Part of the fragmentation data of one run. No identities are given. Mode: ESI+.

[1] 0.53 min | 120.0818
> (120.080,100)
> (103.055,17)
> (91.050,10)
> (103.037,6)

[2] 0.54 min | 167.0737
> (120.080,100)
> (121.082,15)
> (107.049,5)
> (131.049,4)
> (149.062,4)
> (125.016,4)
> (141.091,4)
> (124.072,3)
> (146.040,3)
> (86.059,3)
> (149.032,3)
> (103.061,3)
> (109.062,2)
> (140.071,2)
> (123.043,2)
> (84.960,2)
> (108.042,2)
> (150.100,2)
> (87.040,2)
> (128.097,2)
> (148.076,2)
> (150.056,2)

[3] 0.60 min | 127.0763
> (127.075,100)
> (81.068,20)
> (85.027,17)
> (99.079,13)
> (109.063,7)
> (109.029,5)
> (85.063,4)
> (100.083,4)
> (84.992,3)
> (88.020,3)
> (99.057,3)
> (113.964,3)
> (116.010,3)
> (108.042,3)
> (106.017,3)
> (117.039,3)
> (86.030,2)
> (111.034,2)
> (84.955,2)

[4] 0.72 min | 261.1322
> (261.131,100)
> (162.095,11)
> (193.057,9)
> (76.075,9)
> (169.087,9)
> (227.089,9)
> (145.088,8)
> (167.104,8)
> (215.081,8)
> (128.071,8)
> (142.940,7)
> (98.984,7)
> (127.074,7)
> (148.972,7)
> (203.092,7)
> (160.112,7)
> (86.097,6)
> (109.062,6)
> (112.088,6)
> (232.985,6)
> (197.135,6)
> (202.122,6)

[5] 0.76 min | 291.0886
> (157.084,100)
> (139.040,11)
> (129.071,11)
> (119.044,11)
> (84.960,10)
> (191.016,9)
> (114.053,9)
> (156.094,8)
> (137.070,8)
> (123.040,8)
> (137.023,8)
> (165.977,8)
> (272.168,8)
> (123.055,8)
> (131.084,7)
> (281.065,7)
> (158.901,7)
> (233.048,7)
> (214.097,7)
> (107.040,6)
> (152.067,6)
> (215.044,6)

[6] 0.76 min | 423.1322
> (291.087,100)
> (123.043,53)
> (139.041,46)
> (292.092,19)
> (151.071,14)
> (227.075,13)
> (147.042,10)
> (197.078,9)
> (206.132,9)
> (88.045,8)
> (113.057,8)
> (244.120,8)
> (161.059,8)
> (331.090,8)
> (357.012,8)
> (185.080,8)
> (238.067,8)
> (389.135,7)
> (191.111,7)
> (200.091,7)
> (241.129,7)
> (252.122,7)

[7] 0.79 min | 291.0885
> (157.084,100)
> (139.038,23)
> (165.054,18)
> (161.061,17)
> (291.087,16)
> (182.046,13)
> (189.054,12)
> (123.043,12)
> (158.115,10)
> (233.094,10)
> (112.074,10)
> (109.030,10)
> (257.095,9)
> (149.110,9)
> (263.840,9)
> (183.080,9)
> (198.055,9)
> (273.037,9)
> (159.068,8)
> (137.061,8)
> (248.965,8)
> (255.032,8)

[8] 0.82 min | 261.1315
> (261.131,100)
> (143.108,24)
> (180.092,11)
> (209.114,8)
> (99.043,8)
> (139.053,7)
> (209.134,6)
> (181.065,6)
> (113.094,6)
> (162.965,6)
> (187.113,6)
> (207.143,6)
> (154.047,6)
> (98.057,5)
> (114.059,5)
> (112.083,5)
> (160.063,5)
> (141.067,5)
> (242.147,5)
> (128.043,5)
> (197.124,5)
> (199.067,5)

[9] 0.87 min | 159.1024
> (141.091,100)
> (97.064,34)
> (142.095,11)
> (159.100,10)
> (123.077,8)
> (81.068,5)
> (99.078,5)
> (99.043,5)
> (95.092,3)
> (113.061,3)
> (106.992,3)
> (141.050,3)
> (150.092,3)
> (82.071,2)
> (110.976,2)
> (139.057,2)
> (143.093,2)
> (124.078,2)
> (114.094,2)
> (131.067,2)
> (140.072,1)
> (125.063,1)

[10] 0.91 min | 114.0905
> (114.090,100)
> (97.064,11)
> (90.945,8)
> (95.057,4)

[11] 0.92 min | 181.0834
> (181.085,100)
> (171.085,21)
> (141.963,12)
> (165.093,8)
> (159.967,6)
> (99.043,6)
> (125.096,5)
> (163.126,5)
> (107.088,5)
> (158.043,5)
> (100.033,5)
> (160.056,5)
> (122.026,5)
> (158.103,5)
> (105.057,4)
> (101.058,4)
> (106.063,4)
> (131.977,4)
> (143.982,4)
> (145.058,4)
> (122.131,3)
> (74.952,3)

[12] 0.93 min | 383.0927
> (383.095,100)
> (183.099,31)
> (225.112,31)
> (223.096,21)
> (181.088,19)
> (205.093,13)
> (218.095,10)
> (209.075,9)
> (199.071,9)
> (214.092,9)
> (381.124,8)
> (183.027,8)
> (214.112,8)
> (191.099,7)
> (329.107,7)
> (97.069,7)
> (192.080,7)
> (226.115,7)
> (247.023,7)
> (142.073,7)
> (214.145,7)
> (319.983,7)

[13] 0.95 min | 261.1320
> (261.131,100)
> (143.109,10)
> (112.086,10)
> (189.127,9)
> (209.091,6)
> (86.095,6)
> (116.065,6)
> (157.055,6)
> (127.082,5)
> (216.983,5)
> (179.030,5)
> (225.151,5)
> (242.193,4)
> (107.036,4)
> (174.908,4)
> (245.093,4)
> (229.015,4)
> (95.053,4)
> (195.104,4)
> (156.076,4)
> (168.041,4)
> (245.029,4)

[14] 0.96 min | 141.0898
> (97.063,100)
> (141.092,59)
> (125.095,8)
> (123.081,6)
> (113.095,5)
> (98.071,4)
> (107.083,4)
> (95.086,4)
> (118.046,4)
> (85.063,3)
> (85.948,2)
> (99.078,2)
> (81.073,2)
> (97.040,2)
> (127.049,2)
> (97.972,1)
> (100.032,1)
> (113.112,1)
> (97.100,1)
> (128.031,1)
> (139.039,1)
> (98.875,1)

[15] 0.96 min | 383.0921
> (383.095,100)
> (225.111,59)
> (181.084,30)
> (185.048,14)
> (182.057,13)
> (339.068,12)
> (183.105,11)
> (223.099,11)
> (381.216,10)
> (157.057,10)
> (181.045,10)
> (225.990,10)
> (267.150,10)
> (343.052,10)
> (201.022,9)
> (255.169,9)
> (137.058,9)
> (205.124,9)
> (209.072,9)
> (228.046,9)
> (136.936,9)
> (291.020,9)

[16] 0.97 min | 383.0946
> (383.094,100)
> (225.108,22)
> (181.082,15)
> (184.074,7)
> (197.071,7)
> (226.115,6)
> (183.101,6)
> (147.084,6)
> (217.080,6)
> (237.042,6)
> (261.131,6)
> (366.210,5)
> (196.036,5)
> (279.018,5)
> (376.193,5)
> (205.040,5)
> (186.045,4)
> (306.132,4)
> (236.992,4)
> (273.142,4)
> (154.059,4)
> (242.071,4)

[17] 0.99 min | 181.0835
> (181.086,100)
> (99.041,6)
> (139.080,6)
> (163.073,5)
> (125.064,4)
> (135.082,4)
> (179.019,4)
> (122.041,4)
> (165.090,3)
> (116.938,3)
> (104.053,3)
> (107.083,3)
> (125.096,3)
> (162.084,3)
> (171.087,3)
> (159.029,3)
> (99.010,3)
> (123.041,3)
> (123.081,3)
> (138.124,2)
> (141.966,2)
> (157.976,2)

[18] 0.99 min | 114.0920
> (114.091,100)
> (90.946,12)
> (90.930,5)
> (95.051,5)
> (112.045,5)
> (102.941,3)
> (111.073,3)

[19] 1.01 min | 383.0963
> (383.091,100)
> (225.109,94)
> (181.086,30)
> (224.098,11)
> (226.109,11)
> (185.114,10)
> (195.059,10)
> (244.136,9)
> (86.097,9)
> (85.062,8)
> (205.102,8)
> (282.121,8)
> (199.094,8)
> (331.227,8)
> (115.038,8)
> (213.087,8)
> (223.096,8)
> (308.083,8)
> (202.092,7)
> (365.196,7)
> (190.107,7)
> (239.089,7)

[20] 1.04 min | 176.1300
> (141.090,100)
> (97.063,28)
> (159.102,27)
> (142.095,5)
> (123.082,5)
> (158.093,3)
> (176.131,3)
> (136.940,2)
> (133.065,2)
> (124.986,2)
> (153.048,2)
> (99.079,2)
> (105.067,2)
> (158.008,2)
> (85.034,2)
> (129.105,2)
> (154.934,2)
> (81.065,2)
> (174.070,1)
> (99.040,1)
> (144.066,1)
> (79.050,1)

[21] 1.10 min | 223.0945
> (223.094,100)
> (178.088,9)
> (149.096,7)
> (191.109,6)
> (177.058,5)
> (202.068,5)
> (203.085,5)
> (109.065,5)
> (179.087,5)
> (194.993,5)
> (207.104,4)
> (116.051,4)
> (139.040,4)
> (139.928,4)
> (167.072,4)
> (168.106,4)
> (177.088,4)
> (109.101,4)
> (120.080,4)
> (183.047,3)
> (127.044,3)
> (128.983,3)

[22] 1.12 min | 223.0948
> (223.096,100)
> (162.092,10)
> (166.125,9)
> (201.097,6)
> (189.059,6)
> (160.112,6)
> (204.924,6)
> (98.973,5)
> (195.059,5)
> (195.020,5)
> (167.128,5)
> (83.048,5)
> (178.124,5)
> (213.093,5)
> (111.028,4)
> (181.086,4)
> (108.042,4)
> (159.080,4)
> (218.956,4)
> (149.097,4)
> (193.054,4)
> (101.963,3)

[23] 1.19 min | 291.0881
> (139.038,100)
> (123.046,42)
> (207.071,20)
> (165.058,12)
> (213.050,11)
> (179.075,11)
> (171.107,10)
> (240.054,9)
> (255.086,9)
> (289.146,9)
> (159.065,8)
> (178.055,8)
> (231.059,8)
> (147.055,7)
> (188.094,7)
> (189.056,7)
> (85.082,7)
> (172.059,7)
> (177.099,7)
> (141.056,7)
> (197.166,7)
> (189.031,6)

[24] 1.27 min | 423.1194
> (223.094,100)
> (291.087,68)
> (139.040,46)
> (225.109,16)
> (147.044,10)
> (207.064,9)
> (123.047,8)
> (127.040,8)
> (165.053,7)
> (167.076,6)
> (169.047,5)
> (183.101,5)
> (370.156,4)
> (205.084,4)
> (273.077,4)
> (292.092,4)
> (222.913,4)
> (222.075,3)
> (226.120,3)
> (348.962,3)
> (347.111,3)
> (130.031,3)

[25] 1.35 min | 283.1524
> (283.151,100)
> (219.096,13)
> (135.088,13)
> (154.060,10)
> (231.119,9)
> (265.145,9)
> (267.162,9)
> (179.006,8)
> (223.091,8)
> (281.196,8)
> (165.025,7)
> (206.199,7)
> (124.083,7)
> (144.083,7)
> (255.026,7)
> (266.114,7)
> (266.176,7)
> (140.047,6)
> (185.081,6)
> (159.086,6)
> (199.059,6)
> (209.127,6)

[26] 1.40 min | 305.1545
> (305.155,100)
> (137.059,14)
> (249.104,12)
> (147.044,11)
> (162.094,11)
> (303.081,11)
> (223.077,10)
> (218.996,9)
> (129.048,9)
> (178.996,8)
> (209.058,8)
> (222.959,8)
> (155.072,8)
> (189.062,8)
> (243.048,8)
> (143.084,8)
> (197.087,8)
> (262.138,8)
> (123.047,7)
> (199.117,7)
> (303.132,7)
> (141.067,7)

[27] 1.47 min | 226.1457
> (226.146,100)
> (209.095,47)
> (206.092,45)
> (181.096,44)
> (192.029,42)
> (209.153,41)
> (173.057,33)
> (207.102,33)
> (207.133,30)
> (224.043,30)
> (213.066,27)
> (125.059,25)
> (112.033,23)
> (174.029,22)
> (99.036,21)
> (185.066,21)
> (146.096,20)
> (163.941,20)
> (224.075,19)
> (109.104,19)
> (131.085,19)
> (165.053,19)

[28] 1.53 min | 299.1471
> (283.175,100)
> (299.147,46)
> (89.058,24)
> (177.113,16)
> (133.085,15)
> (284.174,12)
> (183.097,11)
> (239.148,9)
> (181.056,8)
> (187.087,8)
> (280.137,8)
> (281.121,8)
> (297.131,7)
> (153.099,7)
> (283.211,7)
> (297.171,6)
> (83.045,5)
> (267.176,5)
> (181.086,5)
> (121.060,4)
> (216.136,4)
> (279.230,4)

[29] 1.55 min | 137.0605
> (137.060,100)
> (122.033,23)
> (79.052,6)

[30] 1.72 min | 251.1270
> (251.127,100)
> (195.129,14)
> (137.104,12)
> (217.066,12)
> (174.087,11)
> (153.096,11)
> (234.130,9)
> (215.127,9)
> (99.045,9)
> (109.095,8)
> (236.108,8)
> (215.092,8)
> (225.006,8)
> (232.142,8)
> (180.026,8)
> (151.076,7)
> (209.038,7)
> (138.056,7)
> (217.133,7)
> (160.110,7)
> (197.116,7)
> (162.048,6)
